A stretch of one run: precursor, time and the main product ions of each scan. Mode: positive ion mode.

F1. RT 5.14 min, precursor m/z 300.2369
ProductMz, Abund
159.069, 22
160.073, 3
168.081, 2
172.077, 18
173.083, 4
184.077, 18
185.084, 9
186.090, 5
198.090, 1
298.218, 44
300.234, 100

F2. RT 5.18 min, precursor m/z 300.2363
ProductMz, Abund
109.059, 5
116.050, 5
121.060, 5
129.063, 6
159.068, 77
160.079, 5
172.076, 43
175.068, 6
184.077, 46
185.084, 7
186.090, 7
187.094, 3
197.088, 5
199.098, 3
200.016, 3
201.000, 3
214.112, 5
217.106, 3
228.130, 5
242.140, 4
245.724, 3
250.967, 3
272.198, 3
275.828, 5
298.217, 100

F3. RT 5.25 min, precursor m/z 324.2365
ProductMz, Abund
98.069, 3
120.045, 4
159.068, 21
160.077, 16
168.087, 4
170.097, 3
172.079, 58
173.086, 9
180.052, 3
182.097, 3
184.077, 40
185.082, 8
186.094, 8
188.076, 3
196.079, 3
197.124, 3
198.094, 32
199.099, 10
200.113, 3
210.113, 5
211.104, 5
212.111, 3
213.110, 2
214.127, 2
216.834, 3
218.150, 4
224.108, 4
225.118, 4
226.129, 3
228.146, 3
271.180, 3
324.234, 100

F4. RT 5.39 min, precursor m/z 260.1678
ProductMz, Abund
130.065, 5
146.062, 14
147.070, 22
162.069, 7
174.056, 5
175.066, 67
176.072, 5
177.071, 4
186.057, 12
188.073, 17
203.093, 5
258.153, 10
260.171, 100

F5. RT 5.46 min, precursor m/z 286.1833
ProductMz, Abund
146.060, 20
147.076, 9
160.071, 9
174.056, 24
175.065, 53
176.071, 7
184.068, 8
186.059, 96
187.060, 13
188.072, 15
189.082, 14
190.083, 11
198.110, 9
199.062, 11
200.101, 8
201.090, 9
202.086, 7
215.082, 7
217.106, 13
286.184, 100

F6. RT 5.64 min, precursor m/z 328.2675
ProductMz, Abund
98.973, 9
124.955, 7
159.070, 15
160.085, 6
172.073, 16
173.082, 9
184.076, 23
185.083, 17
214.111, 6
227.088, 12
271.116, 7
274.982, 7
296.208, 5
326.251, 58
326.379, 8
328.266, 100

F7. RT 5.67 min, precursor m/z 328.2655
ProductMz, Abund
119.091, 7
134.958, 6
146.031, 9
153.030, 7
159.066, 25
160.079, 6
167.007, 5
172.079, 12
173.082, 5
177.003, 5
184.077, 49
185.084, 30
186.097, 4
186.219, 8
190.039, 6
203.096, 9
226.100, 7
229.139, 5
273.135, 5
298.219, 4
326.247, 96
328.261, 100

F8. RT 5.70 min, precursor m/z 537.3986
ProductMz, Abund
115.077, 5
121.102, 5
129.128, 6
136.115, 7
153.128, 6
154.133, 11
157.165, 8
163.152, 19
171.140, 7
172.144, 5
179.146, 7
181.160, 20
182.170, 6
199.169, 5
200.169, 7
272.714, 7
296.329, 6
340.327, 10
366.360, 7
411.200, 5
457.353, 4
537.395, 100

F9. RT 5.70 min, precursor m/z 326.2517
ProductMz, Abund
98.062, 5
158.189, 5
159.070, 19
172.077, 7
173.084, 21
184.076, 20
185.085, 26
186.086, 15
190.034, 9
191.156, 4
205.041, 5
227.107, 5
251.098, 6
274.137, 4
318.224, 7
326.250, 100

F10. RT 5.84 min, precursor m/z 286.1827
ProductMz, Abund
83.081, 7
147.098, 7
160.046, 7
172.077, 6
175.066, 22
184.077, 7
185.081, 12
186.057, 80
187.061, 9
188.070, 16
189.074, 16
198.083, 9
199.071, 7
202.089, 16
203.093, 8
233.783, 14
286.184, 100

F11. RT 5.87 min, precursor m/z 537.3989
ProductMz, Abund
69.071, 7
116.070, 4
125.097, 6
143.020, 5
153.127, 7
181.165, 7
182.170, 5
192.949, 5
199.161, 8
241.139, 4
278.693, 5
301.121, 7
448.360, 5
497.283, 4
530.495, 5
535.380, 4
537.391, 100

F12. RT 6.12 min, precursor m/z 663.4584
ProductMz, Abund
313.387, 4
314.935, 5
327.074, 6
363.164, 4
383.142, 22
384.096, 4
385.156, 3
439.205, 24
495.265, 100
496.275, 13
497.264, 6
537.373, 3
551.324, 41
552.326, 7
553.322, 9
607.394, 11
640.425, 4
663.468, 4

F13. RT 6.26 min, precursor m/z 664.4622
ProductMz, Abund
107.970, 5
147.121, 7
242.924, 4
307.101, 5
327.072, 7
363.182, 5
383.138, 36
384.136, 14
439.203, 48
440.210, 15
461.055, 4
492.679, 4
495.265, 100
496.274, 30
497.275, 6
533.891, 4
551.325, 45
552.335, 17
553.313, 5
584.121, 6
607.382, 22
608.396, 13
609.416, 8
661.336, 5

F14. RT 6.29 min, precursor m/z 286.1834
ProductMz, Abund
115.056, 23
146.059, 21
147.070, 24
159.072, 19
160.079, 12
162.060, 18
170.109, 11
174.047, 15
175.063, 85
186.055, 100
187.058, 19
188.058, 15
189.082, 14
199.062, 11
200.081, 19
201.093, 12
202.090, 14
204.120, 13
230.124, 13
258.187, 17
272.201, 27
284.318, 12

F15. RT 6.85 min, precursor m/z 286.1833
ProductMz, Abund
82.056, 6
83.081, 11
146.069, 8
147.065, 14
158.061, 7
173.082, 8
175.067, 32
176.071, 8
184.076, 11
186.056, 24
188.070, 16
200.065, 5
202.082, 9
210.091, 6
259.140, 8
284.307, 8
286.182, 100

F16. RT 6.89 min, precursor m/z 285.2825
ProductMz, Abund
132.849, 9
133.051, 10
146.056, 8
156.080, 6
157.101, 9
159.072, 7
160.071, 23
161.048, 7
172.072, 7
174.061, 9
175.063, 46
176.092, 9
185.940, 6
186.055, 100
187.055, 10
188.073, 14
189.078, 20
202.083, 14
226.215, 13
240.181, 6
241.229, 6

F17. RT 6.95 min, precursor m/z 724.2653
ProductMz, Abund
333.033, 4
351.122, 4
354.964, 3
359.046, 4
399.077, 4
415.113, 7
417.105, 4
461.042, 4
627.174, 6
667.203, 23
668.204, 9
669.205, 6
683.233, 100
684.231, 27
685.230, 34
685.428, 9
686.235, 16
721.366, 5
722.358, 3

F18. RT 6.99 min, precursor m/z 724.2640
ProductMz, Abund
241.200, 7
279.110, 6
333.036, 4
360.060, 3
365.086, 3
385.100, 3
397.094, 6
399.078, 9
401.086, 4
415.110, 5
477.068, 3
627.160, 4
629.163, 5
667.203, 10
668.203, 4
669.200, 5
683.237, 100
684.241, 23
685.231, 41
685.438, 7
686.232, 6
721.359, 4

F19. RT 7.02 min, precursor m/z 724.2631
ProductMz, Abund
238.947, 4
241.189, 4
291.184, 3
311.022, 3
333.030, 3
335.132, 3
359.056, 12
383.070, 8
389.219, 4
415.102, 4
437.096, 6
459.100, 3
477.056, 3
549.209, 7
604.835, 5
627.169, 5
667.201, 21
668.206, 4
669.199, 8
683.231, 100
684.236, 18
685.230, 32
685.437, 16
686.228, 8
686.468, 4
721.357, 3
722.344, 4

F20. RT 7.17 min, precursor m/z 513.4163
ProductMz, Abund
247.235, 6
249.223, 7
258.152, 9
260.162, 9
436.309, 7
494.272, 7
510.336, 11
510.847, 8
513.416, 100

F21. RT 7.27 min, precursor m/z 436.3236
ProductMz, Abund
135.121, 5
177.113, 5
198.064, 4
217.021, 5
240.150, 8
245.234, 6
296.208, 5
314.109, 6
362.253, 5
366.243, 7
380.260, 11
436.321, 100

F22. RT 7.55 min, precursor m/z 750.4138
ProductMz, Abund
131.164, 6
265.187, 4
267.183, 4
295.242, 3
315.024, 5
421.197, 3
447.158, 4
452.349, 3
506.188, 3
521.226, 3
537.385, 4
631.437, 3
632.405, 5
658.042, 4
665.141, 4
693.348, 13
694.331, 5
695.348, 4
696.336, 3
709.380, 100
709.873, 3
710.382, 36
711.379, 64
712.372, 18

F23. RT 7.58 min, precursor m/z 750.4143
ProductMz, Abund
333.059, 4
639.294, 3
693.346, 8
694.350, 7
709.376, 100
710.379, 36
711.376, 34
712.380, 14

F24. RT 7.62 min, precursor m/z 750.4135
ProductMz, Abund
315.048, 3
667.249, 4
693.336, 9
695.355, 4
709.379, 100
710.381, 32
711.379, 32
712.384, 11

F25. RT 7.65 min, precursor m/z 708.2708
ProductMz, Abund
223.053, 5
261.166, 5
279.119, 5
299.030, 13
317.045, 5
331.086, 5
333.054, 7
335.029, 4
343.056, 7
345.048, 4
359.034, 5
383.086, 10
385.081, 10
387.223, 6
389.056, 4
395.038, 5
399.098, 6
401.091, 4
415.105, 6
433.115, 7
436.111, 6
439.231, 6
479.102, 4
555.265, 5
611.190, 8
611.374, 4
651.205, 28
652.220, 6
653.179, 9
667.240, 100
667.771, 5
668.244, 44
669.235, 33
670.225, 7
671.229, 5
687.254, 8

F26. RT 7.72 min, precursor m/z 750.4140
ProductMz, Abund
693.351, 5
709.381, 100
710.386, 33
711.380, 38
712.390, 8

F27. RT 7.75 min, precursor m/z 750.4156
ProductMz, Abund
147.119, 3
265.187, 5
270.256, 4
331.154, 3
617.513, 9
654.315, 4
655.314, 4
693.345, 17
694.359, 6
707.889, 3
709.380, 100
710.388, 39
711.381, 60
712.380, 15

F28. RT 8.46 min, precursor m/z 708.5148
ProductMz, Abund
147.112, 4
383.138, 11
384.144, 8
420.246, 4
439.203, 57
440.212, 13
495.270, 100
496.268, 21
497.266, 6
538.399, 4
551.331, 57
552.334, 18
553.345, 8
607.393, 62
608.399, 27
609.391, 12
663.450, 32
664.464, 7
665.441, 4

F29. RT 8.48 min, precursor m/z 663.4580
ProductMz, Abund
148.118, 4
244.129, 3
327.073, 17
328.090, 5
363.167, 6
375.252, 3
383.138, 26
384.143, 3
439.203, 48
440.204, 5
446.259, 5
460.440, 4
495.268, 100
495.664, 3
496.272, 20
497.276, 3
537.395, 5
541.119, 7
551.334, 66
552.337, 18
607.393, 22
608.406, 13

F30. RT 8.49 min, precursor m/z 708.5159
ProductMz, Abund
193.136, 6
278.215, 6
307.102, 6
327.089, 6
328.090, 5
364.161, 6
383.139, 10
384.148, 6
439.206, 40
440.207, 13
495.267, 93
496.266, 21
537.423, 6
551.334, 97
552.326, 36
607.392, 100
608.400, 24
609.391, 13
663.451, 43
664.447, 21
665.162, 6
665.531, 7
669.460, 5
670.516, 6
687.525, 7
705.510, 7

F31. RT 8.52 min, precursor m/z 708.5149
ProductMz, Abund
195.036, 9
307.102, 13
327.075, 10
366.281, 6
374.932, 10
383.156, 15
439.210, 48
440.206, 19
495.268, 100
496.277, 38
497.278, 7
551.323, 60
552.333, 31
553.331, 7
580.386, 6
607.396, 83
608.394, 29
609.419, 5
663.456, 28
664.467, 18
665.475, 9
678.595, 7

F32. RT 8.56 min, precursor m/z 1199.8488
ProductMz, Abund
537.395, 100
538.398, 30
539.396, 7
685.440, 16
686.441, 7

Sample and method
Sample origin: Pseudomonas aeruginosa
Acquired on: microTOF LC
Preparation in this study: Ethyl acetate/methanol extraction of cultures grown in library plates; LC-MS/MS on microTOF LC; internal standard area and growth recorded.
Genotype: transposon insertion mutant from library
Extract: ethyl acetate/methanol
Strain: PA14
Study: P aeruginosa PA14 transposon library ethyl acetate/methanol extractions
